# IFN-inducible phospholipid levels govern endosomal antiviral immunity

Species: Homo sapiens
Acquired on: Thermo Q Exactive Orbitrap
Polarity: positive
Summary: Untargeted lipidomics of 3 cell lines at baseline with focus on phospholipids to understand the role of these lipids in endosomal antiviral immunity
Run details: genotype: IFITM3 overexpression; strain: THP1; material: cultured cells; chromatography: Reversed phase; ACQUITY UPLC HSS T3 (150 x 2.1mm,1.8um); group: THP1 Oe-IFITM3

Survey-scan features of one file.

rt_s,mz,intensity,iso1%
570,774.5633,1.6e4,-
571,714.5421,2.3e5,-
571,1255.7875,1.8e5,69
571,746.5107,9.8e4,47
571,1277.7707,9.3e4,71
571,672.5409,4.4e4,-
571,798.5640,4.4e4,-
571,813.4966,4.3e4,46
571,1272.8144,2.9e4,-
571,562.9293,2.6e4,-
571,846.4777,2.2e4,-
571,646.4806,2.2e4,-
571,155.1002,1.7e4,-
572,786.5027,1.9e5,43
572,786.5629,4.4e4,48
572,297.2421,1.8e4,-
572,195.1228,1.6e4,-
573,828.6190,5.8e4,-
573,1435.1192,3.0e4,108
573,808.4849,2.9e4,-
573,762.5004,8.3e4,48
573,455.4089,4.4e4,-
573,858.5981,3.7e4,-
573,1438.0781,3.1e4,105
573,656.4577,2.3e4,-
574,770.5104,2.2e5,-
574,696.4958,1.4e5,35
574,702.5076,4.7e4,-
574,812.4938,3.7e4,-
574,788.6141,3.5e4,-
574,1472.0672,2.9e4,69
574,197.1973,2.3e4,-
574,242.1748,2.0e4,-
575,794.5671,2.1e5,58
575,678.5424,2.0e5,38
575,839.5120,1.8e5,44
575,1464.0981,1.6e5,94
575,752.5577,1.4e5,58
575,755.0369,1.0e5,-
575,849.4924,9.6e4,62
575,744.0453,6.9e4,-
575,664.4904,6.5e4,-
575,848.4941,5.0e4,-
575,751.5734,4.6e4,-
575,1120.8113,3.7e4,-
575,1496.0736,3.3e4,84
575,670.4791,3.2e4,-
575,831.5233,3.1e4,-
575,633.5807,3.1e4,-
575,183.1360,3.0e4,-
575,847.4767,3.0e4,-
575,910.6361,2.9e4,-
575,833.4966,2.4e4,-
575,684.4959,2.4e4,-
575,825.4488,2.0e4,-
575,161.1535,1.9e4,-
576,786.5381,8.7e4,58
576,672.4958,5.7e4,40
576,854.5659,4.4e4,54
576,761.0124,3.8e4,68
576,385.7537,2.5e4,-
576,155.1627,2.4e4,-
576,369.4284,2.2e4,-
576,141.1458,2.1e4,-
576,732.0035,2.0e4,-
576,160.0967,1.6e4,-
576,800.5793,7.5e4,54
576,822.6108,6.9e4,71
576,218.0321,6.8e4,-
576,890.6376,4.1e4,-
576,735.5146,4.1e4,-
576,1487.0827,3.0e4,-
576,269.2475,2.2e4,-
576,157.9746,1.7e4,-
576,184.1824,1.6e4,-
578,732.4977,6.8e4,-
578,830.5201,6.8e4,-
578,732.4651,4.1e4,-
578,772.5161,3.7e4,-
578,1134.3217,3.1e4,68
578,774.5400,2.8e4,-
578,682.5605,1.7e5,41
578,186.9951,1.6e5,-
578,727.5714,8.2e4,-
578,736.5862,7.7e4,68
578,768.0443,7.4e4,43
578,433.0041,6.3e4,-
578,515.0074,5.6e4,-
578,254.9824,5.0e4,-
578,351.0012,4.6e4,-
578,520.5085,3.9e4,-
578,260.9277,3.6e4,-
578,774.0191,3.5e4,-
578,270.9566,3.2e4,-
578,1122.8245,2.3e4,-
579,1490.1141,2.5e5,86
579,865.5281,9.5e4,42
579,734.5100,7.1e4,-
579,757.0525,6.3e4,-
579,820.5826,5.6e4,59
579,826.5944,5.3e4,-
579,1159.8343,4.1e4,-
579,313.2735,2.1e4,-
580,796.5238,2.7e5,40
580,1052.7077,2.7e5,59
580,830.5654,2.6e5,57
580,752.5212,1.8e5,51
580,875.5070,9.5e4,61
580,712.4881,7.3e4,60
580,862.5517,7.0e4,43
580,856.5355,7.0e4,48
580,1074.6900,6.2e4,-
580,874.5092,5.2e4,-
580,189.6397,4.6e4,-
580,782.0583,4.3e4,-
580,846.5374,3.7e4,-
580,398.7612,3.6e4,-
580,1499.1207,3.2e4,-
580,874.6989,3.0e4,-
580,170.1669,2.2e4,-
580,171.1855,2.1e4,-
581,824.6263,2.8e5,58
581,866.6363,2.8e5,59
581,770.0591,8.6e4,-
581,787.0265,4.0e4,131
581,1448.0680,3.8e4,81
581,798.6107,3.1e4,-
581,710.5106,1.9e5,58
581,1265.8435,1.5e5,88
581,1454.0537,7.7e4,-
581,875.6809,6.3e4,56
581,1478.1205,6.0e4,74
581,759.5139,5.2e4,-
581,660.4955,4.0e4,-
581,1475.0847,3.6e4,-
581,562.9289,2.6e4,-
581,401.3411,2.4e4,-
583,1444.0095,1.8e5,98
583,800.6256,1.4e5,49
583,778.6057,1.3e5,46
583,760.4637,1.1e5,35
583,766.4775,9.1e4,53
583,581.4914,8.1e4,-
583,823.6305,7.4e4,-
583,779.4302,6.2e4,67
583,1456.0659,5.8e4,55
583,794.0613,4.2e4,-
583,359.2576,4.0e4,-
583,364.2605,3.6e4,-
583,375.2140,3.3e4,-
583,739.5711,3.0e4,-
583,892.6516,1.3e5,50
583,686.5560,1.2e5,48
583,300.9460,1.0e5,-
583,856.5806,7.9e4,48
583,366.9751,5.9e4,-
583,762.5008,5.6e4,-
583,783.0657,5.3e4,-
583,1439.0261,4.2e4,-
583,500.2766,4.2e4,-
583,262.1499,3.3e4,-
583,800.0368,3.2e4,-
583,196.1436,3.2e4,-
583,778.4288,3.1e4,-
583,392.2873,2.3e4,-
583,276.9017,2.2e4,-
584,822.5392,1.8e5,46
584,778.5728,1.3e5,52
584,774.6100,5.7e4,-
584,1468.0731,5.5e4,81
584,888.5683,4.2e4,-
584,1474.0836,4.0e4,-
584,137.0960,3.7e4,-
584,127.1278,2.8e4,-
584,269.2473,2.3e4,-
584,158.0112,1.9e4,-
584,133.1352,1.8e4,-
585,738.5033,2.4e5,45
585,720.4950,9.7e4,37
585,575.5005,6.6e4,-
585,448.9781,5.9e4,-
585,901.5215,5.1e4,76
585,536.5032,4.7e4,-
585,882.5487,4.1e4,-
585,854.6376,2.1e4,-
586,178.0498,3.2e4,-
586,900.5232,2.7e4,-
586,796.0740,2.3e4,-
586,157.9745,2.0e4,-
586,169.1624,2.0e4,-
586,1235.8433,2.9e5,76
586,784.5237,9.6e4,-
586,891.5421,4.4e4,-
586,863.5094,2.4e4,-
586,239.2246,1.9e4,-
587,796.5821,2.0e5,51
587,754.5732,1.8e5,46
587,686.5109,1.2e5,47
587,814.5314,9.2e4,35
587,1488.1033,2.8e4,111
587,238.0357,2.4e4,-
588,890.6553,2.5e5,59
588,750.6097,1.5e5,41
588,715.5442,9.2e4,-
588,912.6357,6.3e4,-
588,226.0226,3.0e4,-
589,778.5371,8.5e4,-
589,814.5693,8.0e4,-
589,601.5172,7.2e4,53
589,141.1337,4.3e4,-
589,780.4926,4.0e4,-
589,1484.0695,3.3e4,69
589,197.1973,2.2e4,-
589,255.2316,2.1e4,-
589,662.5007,2.0e4,-
589,141.0913,1.8e4,-
589,832.5810,1.9e5,47
589,758.5096,1.1e5,-
589,860.6140,4.6e4,53
589,858.5974,4.1e4,-
589,726.5033,2.9e4,-
589,179.0475,2.7e4,-
589,242.1748,2.4e4,-
589,672.5410,2.4e4,-
591,868.6514,2.3e5,51
591,775.6163,5.5e4,-
591,648.4966,3.7e4,-
591,895.6697,3.1e4,-
591,127.1274,2.7e4,-
591,1494.0869,2.3e4,-
591,208.9906,2.2e4,-
591,205.0857,2.0e4,-
591,780.5887,2.3e5,44
591,818.6035,1.8e5,57
591,822.5978,1.3e5,63
591,813.6137,1.3e5,22
591,850.6416,9.4e4,60
591,1283.8186,7.3e4,77
591,625.5185,7.3e4,-
591,544.4570,7.1e4,-
591,1490.0548,5.6e4,92
591,804.4904,5.2e4,-
592,762.6142,1.3e5,-
592,686.5562,7.9e4,42
592,759.5129,6.2e4,-
592,368.3884,4.2e4,-
592,316.9201,4.1e4,-
592,170.1668,2.7e4,-
592,656.4579,2.1e4,-
593,752.5188,4.0e4,-
593,155.1625,2.5e4,-
593,274.2738,2.4e4,-
593,176.9830,1.9e4,-
594,712.5260,1.8e5,49
594,753.5870,1.5e5,-
594,696.4935,8.6e4,45
594,1436.1429,3.6e4,-
594,848.6157,2.4e4,-
594,1452.1373,9.0e4,74
594,385.3461,7.2e4,-
594,155.1473,7.1e4,-
594,464.9520,6.1e4,-
594,530.9810,5.4e4,-
594,1309.8328,4.9e4,-
594,382.9488,4.6e4,-
594,867.5417,4.4e4,-
594,835.5121,3.7e4,-
594,1423.1260,2.4e4,-
595,826.6421,2.9e5,45
595,800.6287,1.7e5,59
595,816.5833,1.0e5,37
595,1476.1404,5.5e4,90
595,1434.0876,4.8e4,84
595,1336.8517,4.0e4,-
595,780.6314,3.5e4,-
595,1444.1008,2.7e4,-
596,1494.1452,3.0e5,74
596,877.5247,1.6e5,62
596,1464.1346,1.5e5,100
596,858.5515,1.1e5,45
596,876.5221,9.0e4,-
596,864.5668,7.4e4,59
596,1151.3628,7.3e4,112
596,1458.0875,7.2e4,87
596,1469.1191,7.0e4,52
596,764.6250,6.7e4,-
596,1449.0463,6.5e4,119
596,136.0618,6.0e4,-
596,583.5084,5.6e4,-
596,226.1199,4.7e4,-
596,502.2923,3.8e4,-
596,183.1818,2.5e4,-
597,877.6979,1.8e5,48
597,772.0743,1.7e5,-
597,185.0571,1.4e5,-
597,190.1435,1.4e5,-
597,124.9998,1.4e5,-
597,788.5451,1.2e5,90
597,1490.1512,1.1e5,95
597,861.7011,1.1e5,77
597,783.0699,1.1e5,-
597,876.7155,9.2e4,-
597,1474.0561,8.0e4,95
597,779.5534,7.9e4,84
597,856.6540,7.5e4,43
597,1168.8315,6.3e4,-
597,190.3943,5.8e4,-
597,220.6366,3.4e4,-
597,159.0414,2.3e5,-
597,847.6930,9.3e4,52
597,822.6262,6.5e4,-
597,1164.3704,6.1e4,123
597,891.7112,5.7e4,-
597,765.6264,5.6e4,-
597,878.6694,5.2e4,-
597,364.2605,4.2e4,-
597,556.5294,3.9e4,-
597,480.9261,3.3e4,-
597,677.5271,2.7e4,-
598,1460.1019,3.0e5,92
598,903.7150,1.4e5,56
598,692.5225,1.4e5,49
598,785.0827,1.3e5,-
598,862.6320,1.2e5,52
598,802.0531,1.1e5,59
598,757.6235,6.6e4,-
598,163.1690,6.3e4,-
598,880.5428,4.9e4,-
598,420.3314,4.4e4,-
598,1335.8489,4.1e4,-
598,559.5069,4.0e4,-
598,163.1327,3.6e4,-
598,140.1045,3.3e4,-
599,728.6025,2.1e5,54
599,1487.1187,2.1e5,50
599,806.6026,9.8e4,58
599,903.5386,8.4e4,68
599,196.6474,7.0e4,-
599,798.0859,6.9e4,-
599,887.7226,5.6e4,76
599,902.7335,5.0e4,-
599,530.4770,4.1e4,-
599,1418.0577,4.0e4,-
600,577.5164,1.9e5,49
600,1479.1167,1.9e5,55
600,821.6197,1.8e5,-
600,1080.7356,7.3e4,67
600,884.5706,4.5e4,-
600,824.5553,3.0e5,53
600,756.5885,2.9e5,44
600,762.5387,1.8e5,63
600,786.6594,1.6e5,42
600,144.1382,1.1e5,-
600,806.6377,1.1e5,50
600,546.9550,5.7e4,-
600,256.2633,5.6e4,-
600,890.5877,5.3e4,-
600,141.1326,5.1e4,-
600,734.6240,4.4e4,-
600,634.5755,4.2e4,-
600,515.0069,3.0e4,-
602,786.5386,1.4e5,-
602,195.1856,5.8e4,-
602,483.4402,5.3e4,-
602,902.5372,4.7e4,-
602,825.6165,3.3e4,-
602,155.1625,2.6e4,-
602,894.6668,1.5e5,50
602,847.6604,1.4e5,-
602,547.4004,5.8e4,-
602,228.2323,3.9e4,-
602,1498.1161,3.0e4,-
602,1474.1207,2.8e4,-
602,885.5717,2.7e4,-
602,208.9905,2.0e4,-
603,536.1645,3.2e5,44
603,596.5719,2.4e5,45
603,790.6412,1.3e5,51
603,1468.0682,9.5e4,78
603,851.6632,8.5e4,-
603,706.5368,7.7e4,47
603,560.4996,7.3e4,-
603,896.6784,7.1e4,-
603,1106.7566,6.3e4,62
603,556.4933,5.7e4,-
603,807.4632,3.9e4,-
603,858.5952,3.7e4,-
603,1445.0789,3.2e4,-
603,159.0327,3.1e4,-
603,591.4285,2.7e4,-
603,448.3494,2.2e4,-
604,828.6574,3.0e5,44
604,790.5305,2.3e5,55
604,1494.0841,2.1e5,99
604,864.6452,2.0e5,66
604,609.5229,6.9e4,-
604,1476.0682,6.7e4,91
604,627.5334,6.4e4,-
604,826.6051,5.0e4,-
604,922.6969,4.5e4,-
